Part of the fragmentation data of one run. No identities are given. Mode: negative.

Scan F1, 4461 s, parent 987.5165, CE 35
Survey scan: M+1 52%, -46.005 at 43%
- 277.313; 14
- 351.100; 25
- 399.811; 23
- 440.362; 20
- 474.276; 38
- 503.431; 24
- 561.312; 14
- 569.123; 11
- 570.324; 18
- 653.564; 25
- 687.339; 26
- 743.321; 11
- 770.566; 38
- 806.487; 31
- 878.512; 47
- 900.603; 23
- 909.493; 24
- 911.658; 19
- 943.094; 20
- 951.369; 49
- 956.312; 83
- 969.476; 100

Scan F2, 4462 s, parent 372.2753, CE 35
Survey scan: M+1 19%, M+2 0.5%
- 285.355; 3
- 310.356; 7
- 328.406; 5
- 342.321; 100

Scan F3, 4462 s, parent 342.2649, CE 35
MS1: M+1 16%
- 282.249; 5
- 296.362; 56
- 298.278; 100
- 312.325; 3
- 323.400; 19
- 324.328; 26

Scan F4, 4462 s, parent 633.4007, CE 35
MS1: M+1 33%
- 362.131; 9
- 371.449; 6
- 373.442; 9
- 437.534; 51
- 455.329; 38
- 467.359; 7
- 469.494; 8
- 471.462; 14
- 499.390; 7
- 515.718; 23
- 533.186; 16
- 539.601; 7
- 557.482; 12
- 573.381; 23
- 589.425; 36
- 594.032; 8
- 597.565; 6
- 598.340; 10
- 604.843; 13
- 610.489; 17
- 614.394; 9
- 615.495; 100

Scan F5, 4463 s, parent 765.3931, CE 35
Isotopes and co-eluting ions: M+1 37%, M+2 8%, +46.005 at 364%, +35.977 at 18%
- 341.263; 3
- 485.191; 100
- 503.299; 59
- 554.655; 3
- 615.438; 4
- 705.300; 3
- 720.416; 3
- 721.562; 3
- 746.713; 3
- 747.746; 4

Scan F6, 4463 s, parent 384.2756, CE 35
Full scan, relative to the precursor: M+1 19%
- 297.364; 2
- 322.353; 6
- 340.301; 100
- 353.396; 6
- 354.372; 75

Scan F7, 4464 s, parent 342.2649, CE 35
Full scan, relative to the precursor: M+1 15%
- 280.177; 10
- 282.193; 5
- 297.202; 3
- 298.350; 100
- 312.261; 5
- 324.361; 17
- 325.174; 4
- 326.756; 2

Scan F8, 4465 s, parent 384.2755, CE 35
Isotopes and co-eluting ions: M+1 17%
- 322.361; 6
- 340.317; 100
- 353.184; 5
- 354.298; 73

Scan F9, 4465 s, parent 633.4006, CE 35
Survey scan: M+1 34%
- 342.242; 5
- 391.101; 5
- 406.428; 7
- 409.493; 38
- 437.459; 45
- 457.444; 81
- 467.551; 8
- 469.355; 11
- 470.492; 11
- 499.561; 45
- 504.717; 5
- 532.277; 6
- 552.187; 7
- 557.482; 21
- 571.735; 10
- 573.416; 17
- 577.149; 7
- 587.028; 10
- 589.329; 48
- 597.845; 12
- 615.367; 100
- 622.452; 10

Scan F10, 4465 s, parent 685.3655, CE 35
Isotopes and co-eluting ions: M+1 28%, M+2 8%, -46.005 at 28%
- 311.302; 2
- 397.278; 10
- 415.270; 3
- 639.250; 100
- 640.620; 6
- 643.300; 2

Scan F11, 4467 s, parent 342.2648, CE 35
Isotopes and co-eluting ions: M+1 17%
- 130.110; 3
- 225.200; 3
- 267.305; 2
- 280.214; 29
- 282.273; 8
- 296.311; 47
- 298.334; 100
- 312.253; 3
- 323.228; 25
- 324.329; 25
- 325.253; 6
- 326.221; 3

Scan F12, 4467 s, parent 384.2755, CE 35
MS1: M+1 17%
- 340.402; 100
- 353.326; 3
- 354.331; 58

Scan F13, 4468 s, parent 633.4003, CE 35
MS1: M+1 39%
- 325.261; 6
- 425.474; 14
- 437.441; 24
- 447.367; 10
- 455.428; 5
- 457.266; 73
- 461.353; 8
- 467.350; 9
- 490.088; 5
- 527.468; 16
- 537.355; 6
- 557.603; 13
- 571.613; 5
- 573.468; 12
- 575.483; 5
- 582.861; 7
- 587.153; 5
- 597.180; 11
- 602.949; 11
- 611.054; 14
- 615.385; 100
- 616.612; 5

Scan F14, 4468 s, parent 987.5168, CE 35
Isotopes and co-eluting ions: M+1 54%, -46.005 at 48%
- 388.142; 9
- 506.486; 8
- 606.752; 24
- 614.661; 47
- 633.544; 15
- 635.529; 17
- 722.685; 8
- 768.365; 16
- 769.226; 10
- 778.024; 23
- 783.376; 12
- 812.611; 21
- 833.699; 12
- 863.974; 9
- 872.160; 9
- 877.689; 12
- 898.109; 31
- 929.536; 16
- 942.694; 39
- 943.604; 100
- 968.705; 46
- 969.709; 44

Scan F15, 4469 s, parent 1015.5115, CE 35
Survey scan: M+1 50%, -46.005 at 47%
- 622.263; 18
- 642.123; 13
- 666.460; 12
- 691.054; 16
- 716.903; 22
- 796.068; 10
- 834.520; 19
- 895.737; 15
- 915.318; 10
- 917.441; 11
- 934.055; 36
- 937.685; 10
- 953.829; 7
- 962.534; 8
- 970.421; 19
- 971.673; 61
- 979.560; 11
- 981.590; 10
- 991.810; 44
- 992.681; 29
- 996.602; 47
- 997.751; 100

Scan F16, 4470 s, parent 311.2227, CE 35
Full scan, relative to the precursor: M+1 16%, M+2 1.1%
- 171.076; 20
- 183.012; 6
- 201.104; 80
- 211.155; 2
- 223.198; 64
- 231.234; 4
- 235.273; 12
- 239.201; 6
- 241.282; 2
- 249.296; 9
- 253.194; 5
- 265.192; 5
- 267.216; 85
- 268.308; 17
- 275.222; 63
- 293.349; 100
- 294.248; 2

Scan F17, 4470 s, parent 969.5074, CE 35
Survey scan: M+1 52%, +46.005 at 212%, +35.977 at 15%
- 439.825; 4
- 465.437; 20
- 485.486; 29
- 507.476; 4
- 525.483; 5
- 553.513; 40
- 625.449; 17
- 643.549; 40
- 761.422; 36
- 779.518; 11
- 805.488; 7
- 823.477; 33
- 907.456; 52
- 908.427; 5
- 923.524; 9
- 924.695; 9
- 925.666; 4
- 933.508; 6
- 950.821; 11
- 951.475; 100
- 953.500; 5
- 954.549; 6

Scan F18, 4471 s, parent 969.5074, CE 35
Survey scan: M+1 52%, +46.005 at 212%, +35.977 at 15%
- 465.274; 12
- 466.501; 7
- 485.469; 20
- 486.571; 13
- 553.478; 46
- 554.643; 21
- 625.407; 33
- 626.421; 12
- 643.506; 51
- 644.485; 33
- 761.507; 54
- 762.562; 20
- 779.477; 12
- 780.430; 8
- 823.475; 29
- 824.528; 12
- 907.489; 53
- 908.605; 30
- 925.413; 9
- 926.628; 9
- 951.516; 100
- 952.520; 66

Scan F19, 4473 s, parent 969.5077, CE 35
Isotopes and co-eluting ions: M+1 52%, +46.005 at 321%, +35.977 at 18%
- 465.395; 10
- 483.159; 5
- 485.476; 23
- 525.802; 3
- 553.493; 43
- 581.489; 4
- 625.396; 17
- 643.493; 39
- 661.577; 3
- 664.504; 3
- 761.536; 42
- 779.573; 15
- 805.585; 9
- 823.573; 24
- 881.395; 3
- 907.544; 55
- 923.588; 9
- 924.575; 6
- 925.765; 5
- 939.610; 5
- 947.260; 5
- 951.494; 100

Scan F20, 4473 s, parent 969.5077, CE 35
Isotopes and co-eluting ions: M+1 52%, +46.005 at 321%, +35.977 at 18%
- 465.371; 18
- 485.445; 20
- 553.513; 36
- 554.462; 15
- 581.485; 5
- 582.589; 5
- 599.454; 6
- 625.316; 21
- 643.434; 52
- 644.532; 20
- 761.432; 38
- 762.534; 19
- 779.635; 8
- 805.641; 6
- 823.555; 20
- 824.569; 7
- 907.479; 62
- 908.473; 24
- 923.526; 8
- 925.599; 6
- 951.493; 100
- 952.511; 43

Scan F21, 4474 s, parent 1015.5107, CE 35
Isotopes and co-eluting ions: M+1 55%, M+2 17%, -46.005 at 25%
- 482.460; 17
- 564.733; 39
- 631.780; 19
- 643.501; 19
- 655.543; 29
- 661.805; 34
- 728.408; 57
- 757.665; 24
- 763.516; 18
- 818.896; 9
- 835.723; 21
- 942.663; 30
- 953.630; 30
- 970.449; 45
- 971.728; 39
- 972.609; 34
- 984.360; 11
- 985.581; 26
- 997.478; 26
- 998.521; 100
- 1001.148; 97
- 1005.848; 28

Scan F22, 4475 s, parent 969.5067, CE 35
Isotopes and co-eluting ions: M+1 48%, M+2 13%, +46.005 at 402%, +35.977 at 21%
- 371.737; 2
- 465.320; 14
- 485.426; 22
- 553.502; 33
- 581.765; 2
- 599.491; 2
- 625.301; 15
- 643.540; 44
- 661.650; 6
- 761.555; 25
- 779.593; 8
- 805.457; 5
- 823.592; 19
- 907.580; 55
- 922.935; 5
- 923.659; 2
- 925.432; 3
- 926.711; 3
- 950.401; 3
- 951.598; 100

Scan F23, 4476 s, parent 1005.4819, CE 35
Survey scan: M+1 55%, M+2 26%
- 387.322; 6
- 503.422; 14
- 553.966; 5
- 561.376; 5
- 658.618; 5
- 683.370; 5
- 714.167; 5
- 716.245; 3
- 723.734; 8
- 729.538; 4
- 731.384; 3
- 859.521; 6
- 877.770; 5
- 960.575; 14
- 961.819; 5
- 969.555; 100
- 974.185; 5
- 974.953; 5
- 982.829; 6
- 984.269; 8
- 985.872; 3
- 987.187; 25

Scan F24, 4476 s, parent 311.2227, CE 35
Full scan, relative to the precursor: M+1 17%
- 171.156; 10
- 183.066; 24
- 201.084; 42
- 211.128; 4
- 213.201; 7
- 223.196; 38
- 224.139; 4
- 231.208; 3
- 235.250; 6
- 241.122; 14
- 249.297; 7
- 253.206; 2
- 265.090; 2
- 267.274; 45
- 275.302; 34
- 291.261; 3
- 293.296; 100

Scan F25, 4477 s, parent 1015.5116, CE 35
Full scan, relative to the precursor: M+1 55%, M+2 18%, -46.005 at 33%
- 307.236; 29
- 334.137; 18
- 407.182; 20
- 466.469; 17
- 648.459; 15
- 702.336; 28
- 709.591; 26
- 757.751; 23
- 775.708; 26
- 795.825; 22
- 804.157; 19
- 861.678; 22
- 872.798; 15
- 925.455; 84
- 941.503; 25
- 955.416; 16
- 972.802; 21
- 973.425; 55
- 981.963; 18
- 998.894; 32
- 999.743; 100
- 1002.641; 39

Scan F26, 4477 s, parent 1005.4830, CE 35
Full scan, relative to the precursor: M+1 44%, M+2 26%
- 323.327; 6
- 544.239; 4
- 619.507; 4
- 649.657; 8
- 740.770; 5
- 767.363; 6
- 831.381; 6
- 846.561; 7
- 856.539; 3
- 919.427; 2
- 942.756; 4
- 960.805; 4
- 961.460; 6
- 969.459; 100
- 974.973; 2
- 986.169; 5
- 986.951; 18
- 987.588; 8
- 988.741; 4
- 992.281; 3

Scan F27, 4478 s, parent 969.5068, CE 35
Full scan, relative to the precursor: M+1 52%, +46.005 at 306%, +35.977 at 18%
- 466.402; 10
- 485.425; 12
- 486.436; 12
- 553.543; 20
- 554.448; 28
- 555.443; 11
- 626.409; 19
- 643.645; 16
- 644.539; 34
- 645.535; 11
- 761.648; 14
- 762.505; 26
- 763.573; 14
- 780.481; 10
- 824.589; 13
- 825.471; 12
- 907.888; 11
- 908.533; 54
- 909.618; 23
- 924.535; 8
- 952.475; 100
- 953.549; 40

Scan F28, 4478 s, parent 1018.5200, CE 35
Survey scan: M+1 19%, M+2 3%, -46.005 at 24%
- 503.439; 13
- 541.375; 73
- 594.400; 22
- 643.432; 24
- 657.258; 28
- 703.260; 42
- 843.865; 41
- 856.971; 28
- 885.664; 74
- 903.615; 26
- 906.316; 19
- 946.893; 17
- 957.926; 29
- 958.722; 11
- 964.548; 24
- 974.453; 88
- 980.097; 87
- 988.512; 84
- 991.560; 18
- 997.230; 100
- 999.952; 98
- 1000.682; 31

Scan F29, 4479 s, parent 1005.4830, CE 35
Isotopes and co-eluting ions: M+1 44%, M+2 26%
- 452.543; 4
- 669.211; 4
- 678.589; 5
- 724.480; 6
- 767.026; 5
- 775.342; 4
- 782.302; 5
- 794.419; 9
- 811.767; 10
- 900.176; 5
- 916.035; 5
- 918.658; 9
- 932.283; 15
- 961.845; 15
- 962.673; 5
- 966.146; 4
- 970.608; 100
- 971.624; 7
- 972.645; 4
- 975.230; 5
- 987.617; 6
- 988.386; 15

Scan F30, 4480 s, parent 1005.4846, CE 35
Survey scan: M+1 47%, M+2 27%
- 271.856; 3
- 497.562; 4
- 591.192; 5
- 617.784; 12
- 621.656; 7
- 626.609; 5
- 734.524; 7
- 757.665; 9
- 764.319; 5
- 794.134; 8
- 818.799; 6
- 835.244; 6
- 876.475; 6
- 894.629; 4
- 905.857; 8
- 951.350; 5
- 960.335; 20
- 961.537; 18
- 969.463; 100
- 975.122; 10
- 985.965; 5
- 987.625; 14

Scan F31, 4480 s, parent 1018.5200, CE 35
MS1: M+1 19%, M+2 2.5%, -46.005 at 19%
- 295.047; 7
- 307.145; 19
- 436.412; 18
- 568.366; 8
- 594.242; 17
- 687.411; 7
- 734.040; 15
- 890.500; 10
- 901.947; 17
- 923.071; 18
- 948.271; 12
- 952.934; 10
- 955.374; 17
- 965.665; 13
- 972.663; 28
- 973.567; 100
- 974.642; 13
- 986.691; 24
- 988.643; 25
- 991.457; 20
- 1000.363; 34
- 1003.552; 10

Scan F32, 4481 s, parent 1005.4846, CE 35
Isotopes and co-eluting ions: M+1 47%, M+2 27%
- 440.287; 5
- 573.818; 5
- 596.342; 11
- 615.846; 7
- 671.249; 13
- 724.812; 5
- 749.514; 3
- 782.888; 10
- 866.459; 10
- 908.492; 4
- 921.638; 5
- 934.505; 6
- 945.147; 4
- 958.510; 8
- 961.052; 7
- 962.663; 25
- 970.540; 100
- 975.423; 10
- 976.359; 6
- 986.051; 5
- 987.210; 4
- 988.703; 36

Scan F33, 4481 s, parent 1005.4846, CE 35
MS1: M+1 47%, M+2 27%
- 454.513; 7
- 484.380; 7
- 568.446; 13
- 640.373; 8
- 661.663; 5
- 665.885; 9
- 681.616; 6
- 698.547; 6
- 795.589; 7
- 825.500; 23
- 831.458; 7
- 861.583; 22
- 868.573; 18
- 878.381; 10
- 907.655; 7
- 924.530; 6
- 962.821; 23
- 963.606; 13
- 969.572; 100
- 971.557; 60
- 989.146; 54
- 989.888; 5

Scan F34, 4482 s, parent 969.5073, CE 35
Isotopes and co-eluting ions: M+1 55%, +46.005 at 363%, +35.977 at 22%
- 465.380; 7
- 466.440; 8
- 485.475; 10
- 486.488; 14
- 553.469; 20
- 554.530; 33
- 555.599; 10
- 625.331; 10
- 626.380; 18
- 643.509; 23
- 644.459; 41
- 645.467; 16
- 761.418; 8
- 762.482; 41
- 763.548; 15
- 780.708; 9
- 824.514; 25
- 908.459; 71
- 909.596; 28
- 924.674; 9
- 952.491; 100
- 953.529; 44

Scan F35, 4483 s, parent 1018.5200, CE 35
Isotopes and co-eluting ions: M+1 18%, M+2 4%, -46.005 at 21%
- 673.583; 23
- 700.692; 17
- 786.426; 53
- 812.538; 13
- 827.517; 13
- 828.412; 35
- 829.673; 29
- 838.741; 27
- 854.515; 20
- 855.485; 17
- 859.598; 34
- 885.803; 16
- 890.828; 16
- 906.389; 39
- 941.691; 14
- 972.576; 39
- 974.821; 100
- 984.250; 36
- 986.727; 14
- 988.506; 25
- 999.304; 31
- 1000.493; 76

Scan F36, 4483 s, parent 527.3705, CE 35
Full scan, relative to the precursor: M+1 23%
- 483.405; 100

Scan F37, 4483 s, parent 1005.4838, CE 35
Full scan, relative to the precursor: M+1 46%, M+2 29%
- 546.783; 5
- 625.528; 7
- 644.050; 5
- 674.718; 8
- 724.354; 8
- 730.667; 8
- 745.097; 18
- 752.318; 4
- 779.816; 9
- 803.190; 10
- 826.458; 7
- 827.658; 5
- 879.750; 13
- 883.595; 3
- 891.170; 14
- 961.633; 5
- 970.567; 100
- 975.605; 6
- 984.710; 11
- 985.852; 3
- 987.918; 26
- 988.756; 16

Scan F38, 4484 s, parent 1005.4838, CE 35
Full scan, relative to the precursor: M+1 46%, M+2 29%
- 305.283; 14
- 461.248; 6
- 462.566; 10
- 512.147; 6
- 632.434; 10
- 664.440; 11
- 665.554; 8
- 668.041; 14
- 681.655; 13
- 685.684; 7
- 699.520; 6
- 751.078; 6
- 794.864; 13
- 861.452; 22
- 890.285; 17
- 935.475; 7
- 963.584; 19
- 969.381; 100
- 971.631; 8
- 976.026; 44
- 988.932; 25
- 989.660; 55

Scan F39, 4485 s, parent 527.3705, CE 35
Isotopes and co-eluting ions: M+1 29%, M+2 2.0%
- 483.423; 100

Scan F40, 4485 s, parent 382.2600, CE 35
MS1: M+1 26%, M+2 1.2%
- 302.303; 4
- 352.282; 100
- 364.402; 3

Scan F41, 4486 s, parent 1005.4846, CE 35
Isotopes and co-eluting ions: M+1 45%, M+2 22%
- 398.242; 5
- 510.374; 6
- 547.340; 6
- 632.455; 3
- 662.316; 4
- 710.575; 6
- 720.209; 5
- 727.722; 4
- 729.220; 3
- 739.422; 4
- 821.683; 3
- 836.695; 5
- 861.497; 7
- 863.773; 7
- 932.488; 4
- 945.568; 4
- 962.815; 16
- 963.495; 8
- 969.514; 100
- 971.613; 36
- 988.462; 14
- 989.380; 14

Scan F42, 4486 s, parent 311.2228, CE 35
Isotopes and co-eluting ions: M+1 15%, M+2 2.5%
- 183.077; 32
- 195.039; 4
- 201.150; 4
- 211.151; 7
- 213.172; 11
- 223.164; 9
- 235.238; 2
- 241.267; 26
- 265.324; 2
- 267.246; 8
- 275.273; 12
- 291.239; 3
- 293.264; 100

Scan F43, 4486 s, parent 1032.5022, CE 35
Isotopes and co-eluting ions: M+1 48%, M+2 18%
- 320.998; 3
- 458.478; 4
- 606.299; 3
- 619.472; 4
- 715.703; 7
- 785.685; 5
- 787.705; 8
- 805.163; 4
- 823.399; 6
- 902.770; 11
- 915.743; 8
- 969.586; 100
- 970.677; 3
- 971.648; 4
- 987.536; 11
- 988.657; 6
- 989.924; 5
- 996.819; 13
- 1001.794; 11
- 1009.545; 7
- 1014.559; 19
- 1017.717; 8

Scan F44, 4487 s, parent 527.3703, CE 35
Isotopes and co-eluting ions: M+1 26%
- 483.434; 100

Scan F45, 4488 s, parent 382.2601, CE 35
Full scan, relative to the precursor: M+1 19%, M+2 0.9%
- 295.324; 2
- 302.369; 3
- 352.380; 100
- 364.330; 2

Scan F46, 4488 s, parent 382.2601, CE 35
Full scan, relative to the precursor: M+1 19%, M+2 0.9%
- 353.335; 21
- 354.343; 100

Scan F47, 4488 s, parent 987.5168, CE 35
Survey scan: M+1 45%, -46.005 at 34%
- 457.773; 16
- 479.256; 25
- 568.640; 16
- 626.893; 17
- 629.433; 17
- 710.855; 18
- 724.230; 17
- 822.224; 30
- 856.933; 20
- 862.886; 22
- 880.737; 15
- 901.546; 16
- 906.281; 20
- 922.839; 16
- 927.440; 13
- 942.744; 55
- 943.580; 83
- 949.743; 13
- 956.805; 100
- 959.708; 16
- 969.336; 84
- 972.372; 47

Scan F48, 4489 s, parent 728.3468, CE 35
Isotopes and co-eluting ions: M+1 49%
- 243.273; 3
- 255.263; 4
- 261.211; 37
- 276.252; 12
- 293.365; 10
- 319.091; 6
- 336.206; 7
- 347.254; 11
- 391.336; 7
- 408.257; 11
- 484.325; 4
- 538.340; 4
- 555.350; 100
- 556.367; 3
- 581.467; 4
- 610.436; 4
- 612.615; 3
- 664.926; 3
- 683.510; 6
- 697.447; 5
- 709.451; 5
- 710.383; 7

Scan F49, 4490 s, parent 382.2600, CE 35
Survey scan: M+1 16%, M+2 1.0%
- 295.315; 2
- 352.332; 100
- 364.358; 2

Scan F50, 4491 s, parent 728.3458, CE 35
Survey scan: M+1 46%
- 261.231; 49
- 276.073; 14
- 293.212; 5
- 319.266; 4
- 336.317; 10
- 347.324; 9
- 408.301; 12
- 494.446; 3
- 538.145; 4
- 555.358; 100
- 556.465; 3
- 569.308; 2
- 581.369; 3
- 610.480; 4
- 683.694; 5
- 684.560; 3
- 709.469; 10
- 710.508; 5

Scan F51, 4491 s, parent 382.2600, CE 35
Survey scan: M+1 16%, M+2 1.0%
- 322.402; 7
- 340.338; 8
- 353.247; 29
- 354.282; 100

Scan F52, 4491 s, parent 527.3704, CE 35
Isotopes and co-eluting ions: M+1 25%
- 483.444; 100
- 484.411; 32

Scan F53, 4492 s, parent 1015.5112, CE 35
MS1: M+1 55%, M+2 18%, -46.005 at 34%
- 516.560; 13
- 575.513; 8
- 644.878; 16
- 671.396; 9
- 687.355; 15
- 704.077; 11
- 732.930; 12
- 771.601; 8
- 792.499; 8
- 841.760; 19
- 881.619; 13
- 910.358; 16
- 915.278; 9
- 941.737; 28
- 949.844; 38
- 969.468; 15
- 971.427; 27
- 974.359; 10
- 979.433; 9
- 984.172; 17
- 991.079; 18
- 997.707; 100

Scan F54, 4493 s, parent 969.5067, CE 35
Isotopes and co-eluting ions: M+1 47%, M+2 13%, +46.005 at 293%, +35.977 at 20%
- 465.411; 9
- 485.429; 28
- 486.499; 5
- 553.433; 37
- 554.446; 11
- 599.239; 5
- 625.359; 14
- 643.514; 35
- 644.509; 15
- 661.412; 4
- 761.521; 35
- 762.562; 10
- 779.515; 9
- 823.516; 13
- 824.585; 8
- 907.524; 57
- 908.622; 25
- 923.480; 6
- 924.614; 4
- 926.774; 4
- 951.485; 100
- 952.501; 34

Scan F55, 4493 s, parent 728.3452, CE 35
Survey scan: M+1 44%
- 255.316; 2
- 261.184; 46
- 276.093; 14
- 293.289; 5
- 319.237; 7
- 336.216; 8
- 347.295; 8
- 391.332; 6
- 408.332; 17
- 422.431; 2
- 537.350; 3
- 538.377; 3
- 555.365; 100
- 556.503; 4
- 581.394; 3
- 610.467; 4
- 683.755; 3
- 684.572; 6
- 709.484; 4
- 710.414; 4

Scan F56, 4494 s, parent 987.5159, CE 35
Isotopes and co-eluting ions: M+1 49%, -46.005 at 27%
- 487.097; 13
- 544.283; 29
- 589.643; 30
- 611.681; 32
- 614.516; 15
- 730.354; 14
- 794.362; 20
- 813.457; 13
- 863.005; 12
- 890.513; 43
- 896.641; 23
- 924.708; 18
- 941.355; 54
- 943.592; 100
- 951.525; 14
- 952.709; 19
- 956.833; 68
- 957.676; 84
- 964.977; 15
- 965.950; 41
- 968.762; 46
- 969.574; 56

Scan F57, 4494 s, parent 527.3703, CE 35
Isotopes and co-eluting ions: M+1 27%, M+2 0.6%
- 483.426; 100
- 484.419; 41

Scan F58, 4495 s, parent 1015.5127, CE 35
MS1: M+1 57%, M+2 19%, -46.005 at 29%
- 555.514; 9
- 570.501; 11
- 641.486; 7
- 714.389; 35
- 751.111; 17
- 862.590; 8
- 865.602; 11
- 872.995; 21
- 875.636; 9
- 903.911; 13
- 915.579; 16
- 927.475; 17
- 928.462; 6
- 939.352; 5
- 971.780; 39
- 979.278; 6
- 984.000; 9
- 984.632; 5
- 989.692; 20
- 991.111; 66
- 996.846; 86
- 997.728; 100

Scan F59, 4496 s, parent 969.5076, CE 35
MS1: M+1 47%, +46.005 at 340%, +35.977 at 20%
- 453.546; 11
- 465.357; 9
- 483.422; 6
- 485.463; 25
- 553.511; 45
- 625.396; 25
- 643.541; 59
- 661.586; 6
- 761.536; 43
- 779.406; 7
- 789.702; 6
- 805.469; 6
- 823.672; 27
- 864.796; 8
- 907.491; 79
- 923.653; 14
- 924.790; 19
- 925.728; 6
- 946.749; 6
- 950.954; 24
- 951.627; 100
- 953.827; 6

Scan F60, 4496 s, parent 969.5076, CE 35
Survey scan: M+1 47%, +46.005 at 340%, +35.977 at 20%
- 465.371; 11
- 485.661; 20
- 553.425; 36
- 554.588; 32
- 625.391; 29
- 643.413; 35
- 644.417; 16
- 761.454; 33
- 762.495; 21
- 771.582; 5
- 779.647; 10
- 780.732; 7
- 805.690; 7
- 823.552; 17
- 824.554; 8
- 907.488; 58
- 908.596; 29
- 923.582; 7
- 925.664; 10
- 926.661; 8
- 951.507; 100
- 952.612; 57

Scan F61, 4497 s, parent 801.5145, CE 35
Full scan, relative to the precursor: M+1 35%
- 369.158; 13
- 390.366; 53
- 403.388; 40
- 455.428; 16
- 475.398; 100
- 485.177; 9
- 509.351; 19
- 523.938; 12
- 568.552; 55
- 623.443; 11
- 651.422; 9
- 672.601; 50
- 695.579; 61
- 700.532; 9
- 714.554; 17
- 716.591; 58
- 717.480; 9
- 729.464; 49
- 756.772; 13
- 757.529; 55
- 770.070; 9
- 783.453; 17

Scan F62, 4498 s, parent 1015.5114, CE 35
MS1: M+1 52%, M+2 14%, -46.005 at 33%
- 492.427; 23
- 715.104; 10
- 782.146; 14
- 786.546; 10
- 807.635; 10
- 849.537; 14
- 853.596; 20
- 860.262; 18
- 884.627; 19
- 890.346; 20
- 911.623; 17
- 920.505; 29
- 928.186; 38
- 935.107; 21
- 942.802; 10
- 970.259; 24
- 971.615; 34
- 972.600; 100
- 980.521; 18
- 985.855; 21
- 993.872; 40
- 998.809; 33

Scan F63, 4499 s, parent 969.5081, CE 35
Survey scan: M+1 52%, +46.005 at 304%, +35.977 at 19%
- 465.400; 25
- 485.553; 31
- 505.489; 9
- 553.470; 65
- 625.430; 16
- 643.445; 84
- 661.711; 11
- 761.555; 41
- 779.494; 16
- 805.469; 12
- 823.622; 35
- 840.710; 13
- 907.564; 89
- 923.524; 15
- 924.684; 33
- 925.616; 33
- 938.840; 11
- 946.696; 9
- 950.923; 82
- 951.613; 100
- 953.489; 17
- 954.570; 10

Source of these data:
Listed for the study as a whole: food metagenome, blank sample
MS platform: LTQ-FT (Thermo Fisher Scientific)
Sample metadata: food: Natto; organism: food metagenome
Data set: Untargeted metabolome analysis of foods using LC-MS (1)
